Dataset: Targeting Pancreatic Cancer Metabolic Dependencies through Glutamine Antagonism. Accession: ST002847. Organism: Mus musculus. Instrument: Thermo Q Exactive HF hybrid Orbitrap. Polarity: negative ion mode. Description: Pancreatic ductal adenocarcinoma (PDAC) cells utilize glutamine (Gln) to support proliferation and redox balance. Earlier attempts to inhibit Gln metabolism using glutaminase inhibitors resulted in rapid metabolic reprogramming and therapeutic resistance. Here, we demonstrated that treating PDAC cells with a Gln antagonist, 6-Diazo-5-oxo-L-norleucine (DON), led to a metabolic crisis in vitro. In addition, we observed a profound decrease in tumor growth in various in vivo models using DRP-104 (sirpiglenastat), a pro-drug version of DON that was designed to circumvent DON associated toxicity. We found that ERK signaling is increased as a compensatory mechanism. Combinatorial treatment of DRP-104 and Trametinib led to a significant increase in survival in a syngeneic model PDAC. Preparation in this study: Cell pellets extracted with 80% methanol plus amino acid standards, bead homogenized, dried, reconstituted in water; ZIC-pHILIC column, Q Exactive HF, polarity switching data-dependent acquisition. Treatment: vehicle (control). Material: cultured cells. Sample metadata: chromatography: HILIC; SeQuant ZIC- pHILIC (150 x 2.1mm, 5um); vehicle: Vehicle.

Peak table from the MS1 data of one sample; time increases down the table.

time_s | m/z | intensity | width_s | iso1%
611 | 78.052 | 2.9e4 | 10 | -
611 | 78.029 | 2.8e4 | 18 | -
611 | 88.039 | 2.7e4 | 19 | -
612 | 95.979 | 1.9e5 | 138 | -
612 | 85.028 | 6.3e4 | 25 | -
613 | 94.962 | 1.1e5 | 8 | -
613 | 127.982 | 1.0e5 | 18 | -
613 | 166.014 | 6.3e4 | 19 | -
613 | 77.968 | 3.9e4 | 48 | -
615 | 202.083 | 1.3e5 | 12 | -
615 | 78.958 | 1.2e5 | 14 | -
615 | 408.161 | 5.3e4 | 33 | 25
615 | 172.916 | 3.8e4 | 16 | -
615 | 121.938 | 3.6e4 | 11 | -
615 | 76.957 | 3.1e4 | 20 | -
616 | 166.974 | 1.2e5 | 10 | -
616 | 199.000 | 8.3e4 | 12 | -
616 | 128.036 | 8.2e4 | 6 | -
616 | 166.092 | 5.5e4 | 16 | -
616 | 273.120 | 3.0e4 | 24 | -
616 | 276.978 | 2.9e4 | 10 | -
617 | 129.018 | 8.7e4 | 20 | -
617 | 214.832 | 7.9e4 | 12 | -
617 | 212.834 | 6.1e4 | 14 | -
617 | 129.012 | 5.2e4 | 8 | -
617 | 78.052 | 2.7e4 | 9 | -
619 | 181.026 | 1.3e5 | 5 | 6
619 | 78.029 | 2.9e4 | 9 | -
620 | 223.797 | 6.9e4 | 12 | -
620 | 221.799 | 5.0e4 | 12 | -
620 | 223.027 | 3.6e4 | 16 | -
620 | 244.066 | 3.4e4 | 11 | -
621 | 217.107 | 8.8e4 | 5 | -
621 | 243.045 | 6.9e4 | 10 | -
621 | 166.015 | 5.6e4 | 20 | -
621 | 89.041 | 5.3e4 | 22 | -
621 | 168.049 | 5.0e4 | 16 | -
621 | 225.795 | 3.8e4 | 11 | -
621 | 163.060 | 3.4e4 | 8 | -
621 | 91.037 | 2.8e4 | 17 | -
623 | 127.896 | 9.1e4 | 12 | -
623 | 167.835 | 5.9e4 | 4 | -
623 | 163.061 | 3.0e4 | 18 | -
623 | 123.876 | 2.8e4 | 11 | -
624 | 107.035 | 1.6e5 | 6 | -
624 | 216.989 | 1.4e5 | 7 | -
624 | 94.962 | 8.1e4 | 16 | -
624 | 115.002 | 5.2e4 | 20 | -
624 | 261.012 | 3.8e4 | 6 | -
624 | 109.039 | 3.3e4 | 6 | -
624 | 132.055 | 2.9e4 | 14 | -
626 | 181.115 | 1.3e5 | 6 | -
626 | 126.904 | 9.8e4 | 16 | -
626 | 239.029 | 8.9e4 | 7 | -
626 | 305.044 | 6.8e4 | 34 | -
626 | 224.012 | 5.5e4 | 7 | -
626 | 241.026 | 2.8e4 | 8 | -
626 | 348.086 | 2.8e4 | 12 | -
626 | 399.131 | 2.7e4 | 13 | -
627 | 181.028 | 8.1e4 | 8 | -
627 | 132.894 | 5.0e4 | 17 | -
627 | 78.029 | 4.3e4 | 6 | -
627 | 78.040 | 3.8e4 | 8 | -
627 | 179.055 | 3.5e4 | 20 | -
627 | 91.036 | 3.3e4 | 16 | -
628 | 167.836 | 1.9e5 | 12 | -
628 | 360.086 | 1.7e5 | 10 | 14
628 | 87.007 | 7.8e4 | 5 | -
628 | 121.915 | 5.0e4 | 5 | -
628 | 218.988 | 4.4e4 | 10 | -
628 | 170.832 | 4.0e4 | 15 | -
628 | 134.892 | 3.6e4 | 11 | -
628 | 118.062 | 2.7e4 | 8 | -
630 | 326.064 | 1.1e5 | 8 | -
630 | 218.986 | 9.6e4 | 7 | -
630 | 171.830 | 6.8e4 | 16 | -
630 | 197.807 | 6.4e4 | 14 | -
630 | 121.960 | 5.6e4 | 5 | -
630 | 195.810 | 5.5e4 | 11 | -
630 | 260.997 | 5.1e4 | 7 | -
630 | 196.040 | 5.0e4 | 10 | -
630 | 78.051 | 5.0e4 | 4 | -
630 | 192.033 | 5.0e4 | 11 | -
630 | 262.995 | 4.8e4 | 8 | -
630 | 199.804 | 3.4e4 | 16 | -
630 | 168.836 | 2.8e4 | 7 | -
630 | 152.871 | 2.7e4 | 18 | -
631 | 209.066 | 9.1e4 | 14 | -
631 | 162.838 | 6.4e4 | 14 | -
631 | 197.807 | 5.2e4 | 30 | -
631 | 268.800 | 4.9e4 | 10 | -
631 | 249.024 | 3.8e4 | 14 | -
631 | 358.124 | 3.6e4 | 10 | -
631 | 110.974 | 3.6e4 | 22 | -
631 | 328.061 | 3.3e4 | 8 | -
631 | 189.076 | 3.0e4 | 20 | -
631 | 231.098 | 2.8e4 | 8 | -
631 | 229.071 | 2.7e4 | 35 | -
632 | 245.113 | 1.6e5 | 13 | 9
632 | 267.034 | 1.3e5 | 10 | -
632 | 207.068 | 1.3e5 | 9 | -
632 | 146.045 | 1.0e5 | 9 | -
632 | 220.082 | 7.2e4 | 12 | -
632 | 121.916 | 7.2e4 | 14 | -
632 | 101.023 | 5.6e4 | 11 | -
632 | 362.025 | 4.6e4 | 16 | -
632 | 78.053 | 4.2e4 | 7 | -
632 | 96.952 | 3.7e4 | 11 | -
632 | 160.841 | 3.7e4 | 10 | -
632 | 132.840 | 3.5e4 | 10 | -
632 | 138.859 | 3.3e4 | 13 | -
632 | 363.970 | 3.1e4 | 14 | -
632 | 344.074 | 3.0e4 | 10 | -
632 | 78.063 | 2.9e4 | 15 | -
632 | 266.038 | 2.7e4 | 11 | -
632 | 270.797 | 2.7e4 | 10 | -
632 | 421.929 | 2.7e4 | 15 | -
632 | 150.885 | 2.6e4 | 15 | -
634 | 232.093 | 1.9e5 | 11 | -
634 | 131.045 | 1.7e5 | 10 | -
634 | 378.096 | 1.2e5 | 11 | 13
634 | 211.930 | 8.7e4 | 15 | 16
634 | 121.939 | 8.4e4 | 9 | -
634 | 188.067 | 8.0e4 | 14 | -
634 | 78.052 | 7.1e4 | 14 | -
634 | 121.961 | 7.1e4 | 10 | -
634 | 170.045 | 6.0e4 | 12 | -
634 | 78.030 | 5.7e4 | 6 | -
634 | 228.098 | 5.1e4 | 10 | -
634 | 371.007 | 4.8e4 | 7 | -
634 | 286.044 | 4.2e4 | 11 | -
634 | 170.833 | 3.3e4 | 8 | -
634 | 361.973 | 3.2e4 | 12 | -
634 | 152.882 | 3.2e4 | 12 | -
634 | 440.999 | 2.7e4 | 10 | -
635 | 329.922 | 1.5e5 | 11 | -
635 | 331.071 | 1.2e5 | 10 | -
635 | 412.071 | 1.0e5 | 10 | 13
635 | 208.879 | 8.3e4 | 14 | -
635 | 208.988 | 8.2e4 | 10 | -
635 | 96.986 | 7.7e4 | 7 | -
635 | 406.901 | 7.3e4 | 10 | 23
635 | 418.111 | 6.2e4 | 23 | -
635 | 136.890 | 6.1e4 | 37 | -
635 | 136.876 | 5.5e4 | 15 | -
635 | 313.039 | 5.1e4 | 10 | -
635 | 78.040 | 4.6e4 | 10 | -
635 | 239.076 | 4.2e4 | 27 | -
635 | 304.015 | 3.9e4 | 14 | -
635 | 277.931 | 3.6e4 | 14 | -
635 | 316.901 | 3.5e4 | 13 | -
635 | 71.013 | 3.5e4 | 21 | -
635 | 411.075 | 3.2e4 | 9 | -
635 | 115.003 | 2.9e4 | 14 | -
635 | 248.070 | 2.9e4 | 22 | -
637 | 233.923 | 1.8e5 | 21 | -
637 | 175.071 | 1.8e5 | 10 | -
637 | 169.097 | 1.5e5 | 21 | -
637 | 259.920 | 1.1e5 | 14 | -
637 | 174.946 | 9.4e4 | 13 | -
637 | 119.034 | 9.4e4 | 15 | -
637 | 335.901 | 7.8e4 | 11 | -
637 | 138.874 | 6.4e4 | 11 | -
637 | 260.917 | 6.1e4 | 13 | -
637 | 78.029 | 5.9e4 | 14 | -
637 | 78.051 | 5.6e4 | 9 | -
637 | 315.904 | 4.9e4 | 13 | -
637 | 306.012 | 3.2e4 | 17 | -
637 | 232.988 | 3.0e4 | 18 | -
638 | 308.000 | 1.3e5 | 14 | -
638 | 275.934 | 7.7e4 | 13 | -
638 | 346.890 | 6.9e4 | 13 | -
638 | 121.937 | 6.9e4 | 7 | -
638 | 121.959 | 5.4e4 | 7 | -
638 | 396.864 | 5.4e4 | 9 | -
638 | 136.877 | 4.6e4 | 10 | -
638 | 380.904 | 3.3e4 | 11 | -
638 | 348.887 | 3.1e4 | 15 | -
640 | 234.921 | 1.1e5 | 21 | -
640 | 252.941 | 9.9e4 | 17 | 14
640 | 92.911 | 6.4e4 | 20 | -
640 | 370.868 | 6.1e4 | 14 | 33
640 | 94.907 | 4.8e4 | 18 | -
640 | 142.972 | 3.8e4 | 15 | -
640 | 87.971 | 3.4e4 | 14 | -
640 | 232.859 | 3.2e4 | 13 | -
640 | 236.927 | 3.0e4 | 20 | -
640 | 108.901 | 2.9e4 | 21 | -
641 | 197.957 | 1.2e5 | 19 | -
641 | 234.930 | 6.9e4 | 19 | -
641 | 308.199 | 5.0e4 | 15 | -
641 | 121.935 | 4.4e4 | 5 | -
641 | 195.000 | 4.1e4 | 5 | -
641 | 165.978 | 3.8e4 | 25 | -
642 | 292.890 | 1.6e5 | 17 | -
642 | 96.986 | 9.4e4 | 22 | -
642 | 366.885 | 4.9e4 | 18 | -
642 | 199.953 | 4.2e4 | 17 | -
642 | 140.975 | 3.7e4 | 15 | -
644 | 154.946 | 1.4e5 | 21 | -
